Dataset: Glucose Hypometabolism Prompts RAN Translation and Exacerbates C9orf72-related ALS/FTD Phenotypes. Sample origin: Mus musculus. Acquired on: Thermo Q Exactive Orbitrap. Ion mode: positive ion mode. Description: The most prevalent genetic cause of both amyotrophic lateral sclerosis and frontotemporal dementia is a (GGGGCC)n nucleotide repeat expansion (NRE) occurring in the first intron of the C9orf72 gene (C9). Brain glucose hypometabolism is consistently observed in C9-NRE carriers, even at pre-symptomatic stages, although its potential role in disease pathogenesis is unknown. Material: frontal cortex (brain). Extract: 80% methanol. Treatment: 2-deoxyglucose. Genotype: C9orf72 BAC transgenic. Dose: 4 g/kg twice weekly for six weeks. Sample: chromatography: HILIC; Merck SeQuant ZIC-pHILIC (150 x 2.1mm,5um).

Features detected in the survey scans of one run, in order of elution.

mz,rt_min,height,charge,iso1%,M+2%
233.584,7.35,2.4e5,-,-,-
263.588,7.35,2.0e5,-,-,-
367.122,7.35,1.8e5,-,-,-
203.066,7.35,1.4e5,-,-,-
188.061,7.35,1.2e5,-,-,-
157.054,7.35,1.1e5,-,-,-
730.163,7.35,1.1e5,-,-,-
339.059,7.35,9.6e4,-,-,-
301.592,7.35,9.5e4,-,-,-
349.168,7.35,8.2e4,-,-,-
241.060,7.35,8.0e4,-,-,-
203.102,7.35,7.8e4,-,-,-
215.062,7.35,7.7e4,-,-,-
167.050,7.37,3.2e5,-,-,-
294.139,7.37,3.0e5,-,-,-
164.107,7.37,2.7e5,-,-,-
180.044,7.37,2.2e5,-,-,-
155.066,7.37,2.1e5,-,-,-
127.086,7.37,1.9e5,-,-,-
271.138,7.37,1.8e5,-,-,-
145.049,7.37,1.7e5,-,-,-
287.134,7.37,1.6e5,-,-,-
224.579,7.37,1.6e5,-,-,-
295.146,7.37,1.4e5,-,-,-
166.097,7.37,1.4e5,-,-,-
135.091,7.37,1.3e5,-,-,-
231.050,7.37,1.3e5,-,-,-
373.122,7.37,1.2e5,-,-,-
170.081,7.37,1.1e5,-,-,-
216.088,7.37,1.0e5,-,-,-
347.126,7.37,1.0e5,-,-,-
453.143,7.37,9.9e4,-,-,-
316.095,7.37,8.9e4,-,-,-
110.060,7.37,8.9e4,-,-,-
371.149,7.37,7.9e4,-,-,-
401.652,7.37,7.6e4,-,-,-
120.055,7.37,7.5e4,-,-,-
273.069,7.37,6.9e4,-,-,-
333.063,7.37,6.8e4,-,-,-
239.082,7.39,5.4e5,-,-,-
296.109,7.39,5.3e5,-,-,-
116.070,7.39,4.9e5,-,-,-
288.114,7.39,4.7e5,-,-,-
248.087,7.39,4.6e5,-,-,-
107.070,7.39,1.7e5,-,-,-
160.036,7.39,9.5e4,-,-,-
225.093,7.39,8.5e4,-,-,-
413.151,7.39,6.0e4,-,-,-
267.055,7.39,5.5e4,-,-,-
305.114,7.41,1.8e5,-,-,-
157.071,7.41,1.2e5,-,-,-
385.024,7.41,8.9e4,-,-,-
320.119,7.41,8.5e4,-,-,-
510.205,7.41,6.4e4,-,-,-
263.092,7.41,6.1e4,-,-,-
154.086,7.41,5.3e4,-,-,-
115.069,7.41,4.3e4,-,-,-
347.138,7.43,1.3e5,-,-,-
303.082,7.43,1.3e5,-,-,-
146.069,7.43,1.2e5,-,-,-
84.044,7.43,7.1e4,-,-,-
228.231,7.43,5.4e4,-,-,-
684.200,7.43,4.9e4,-,-,-
201.038,7.45,6.1e5,-,-,-
116.045,7.45,5.2e5,-,-,-
315.091,7.45,5.0e5,-,-,-
90.091,7.45,3.5e5,-,-,-
257.096,7.45,3.2e5,-,-,-
285.154,7.45,2.3e5,-,-,-
575.246,7.45,2.0e5,-,-,-
186.061,7.45,1.3e5,-,-,-
134.077,7.45,1.2e5,-,-,-
112.048,7.45,8.4e4,-,-,-
393.114,7.45,8.1e4,-,-,-
434.173,7.45,6.1e4,-,-,-
177.035,7.45,5.4e4,-,-,-
196.107,7.45,5.2e4,-,-,-
205.118,7.45,5.0e4,-,-,-
206.107,7.45,4.9e4,-,-,-
217.104,7.47,5.0e5,1,6,-
217.096,7.47,1.7e5,-,-,-
174.112,7.47,1.0e5,-,-,-
507.167,7.47,7.7e4,-,-,-
553.264,7.47,6.8e4,-,-,-
246.157,7.47,6.1e4,-,-,-
235.114,7.47,5.9e4,-,-,-
261.049,7.47,5.6e4,-,-,-
89.071,7.47,3.8e4,-,-,-
123.091,7.49,1.0e5,-,-,-
221.135,7.49,8.6e4,-,-,-
759.218,7.49,4.2e4,-,-,-
210.169,7.49,4.2e4,-,-,-
167.089,7.49,3.9e4,-,-,-
365.126,7.51,2.2e5,1,16,-
316.222,7.51,1.5e5,-,-,-
278.132,7.51,1.1e5,-,-,-
267.133,7.51,1.1e5,-,-,-
300.114,7.51,9.7e4,-,-,-
335.188,7.51,9.2e4,-,-,-
125.107,7.51,7.7e4,-,-,-
186.112,7.51,7.6e4,-,-,-
488.222,7.51,7.0e4,-,-,-
208.132,7.51,7.0e4,-,-,-
212.148,7.51,5.4e4,-,-,-
200.034,7.51,5.1e4,-,-,-
99.055,7.51,4.7e4,-,-,-
84.057,7.51,4.3e4,-,-,-
174.098,7.53,2.3e5,-,-,-
227.138,7.53,8.8e4,-,-,-
144.138,7.53,7.3e4,-,-,-
164.143,7.53,6.6e4,-,-,-
259.139,7.53,5.8e4,-,-,-
230.157,7.53,4.8e4,-,-,-
304.174,7.53,3.9e4,-,-,-
126.066,7.55,1.6e5,-,-,-
172.169,7.55,7.1e4,-,-,-
162.008,7.55,6.4e4,-,-,-
150.091,7.55,5.8e4,-,-,-
428.148,7.55,5.3e4,-,-,-
216.159,7.55,4.3e4,-,-,-
258.107,7.57,2.8e5,-,-,-
204.086,7.57,1.0e5,-,-,-
136.086,7.57,9.4e4,-,-,-
322.185,7.57,7.0e4,-,-,-
142.063,7.57,5.9e4,-,-,-
231.169,7.57,4.0e4,-,-,-
152.081,7.57,4.0e4,-,-,-
153.077,7.57,3.9e4,-,-,-
210.112,7.57,3.7e4,-,-,-
199.079,7.59,2.3e5,-,-,-
146.060,7.59,1.8e5,-,-,-
337.160,7.59,1.8e5,-,-,-
139.079,7.59,1.7e5,-,-,-
194.102,7.59,9.3e4,-,-,-
313.042,7.59,8.5e4,-,-,-
222.096,7.59,7.7e4,-,-,-
375.104,7.59,6.1e4,-,-,-
212.102,7.59,6.1e4,-,-,-
180.106,7.59,5.7e4,-,-,-
520.221,7.59,5.2e4,-,-,-
208.990,7.59,4.2e4,-,-,-
331.001,7.59,4.1e4,-,-,-
398.138,7.61,5.5e5,1,15,-
376.156,7.61,4.4e5,1,14,-
236.148,7.61,2.0e5,-,-,-
271.144,7.61,1.2e5,-,-,-
330.162,7.61,8.7e4,-,-,-
246.078,7.61,8.0e4,-,-,-
282.048,7.61,7.8e4,-,-,-
173.091,7.61,7.3e4,-,-,-
387.197,7.61,4.2e4,-,-,-
303.064,7.61,3.8e4,-,-,-
186.185,7.61,3.8e4,-,-,-
176.091,7.61,3.5e4,-,-,-
302.145,7.63,3.0e5,1,14,-
158.080,7.63,2.0e5,-,-,-
159.091,7.63,1.3e5,-,-,-
160.107,7.63,1.0e5,-,-,-
162.112,7.63,9.0e4,-,-,-
181.096,7.63,6.6e4,-,-,-
249.060,7.63,6.2e4,-,-,-
169.097,7.63,6.0e4,-,-,-
170.059,7.63,5.7e4,-,-,-
132.080,7.63,5.6e4,-,-,-
174.148,7.63,5.1e4,-,-,-
251.138,7.63,4.5e4,-,-,-
240.065,7.63,4.4e4,-,-,-
225.071,7.63,4.3e4,-,-,-
228.068,7.63,4.1e4,-,-,-
113.047,7.63,4.0e4,-,-,-
95.060,7.65,5.6e5,-,-,-
155.048,7.65,3.3e5,-,-,-
208.063,7.65,2.8e5,-,-,-
222.004,7.65,1.7e5,-,-,-
144.080,7.65,1.3e5,-,-,-
236.134,7.65,8.0e4,-,-,-
230.185,7.65,7.2e4,-,-,-
245.089,7.65,6.1e4,-,-,-
117.065,7.65,4.9e4,-,-,-
175.107,7.65,4.7e4,-,-,-
307.146,7.65,4.5e4,-,-,-
128.953,7.65,4.3e4,-,-,-
172.096,7.65,4.3e4,-,-,-
217.117,7.65,4.3e4,-,-,-
268.138,7.65,4.2e4,-,-,-
75.100,7.65,4.0e4,-,-,-
218.033,7.65,3.6e4,-,-,-
146.018,7.65,3.5e4,-,-,-
104.052,7.67,4.7e5,-,-,-
151.057,7.67,1.3e5,-,-,-
188.061,7.67,8.6e4,-,-,-
329.128,7.67,7.2e4,-,-,-
165.113,7.67,6.2e4,-,-,-
270.147,7.67,5.4e4,-,-,-
104.992,7.67,5.2e4,-,-,-
213.086,7.67,4.9e4,-,-,-
128.081,7.67,4.4e4,-,-,-
132.138,7.67,4.2e4,-,-,-
269.106,7.67,4.0e4,-,-,-
188.127,7.69,2.2e5,-,-,-
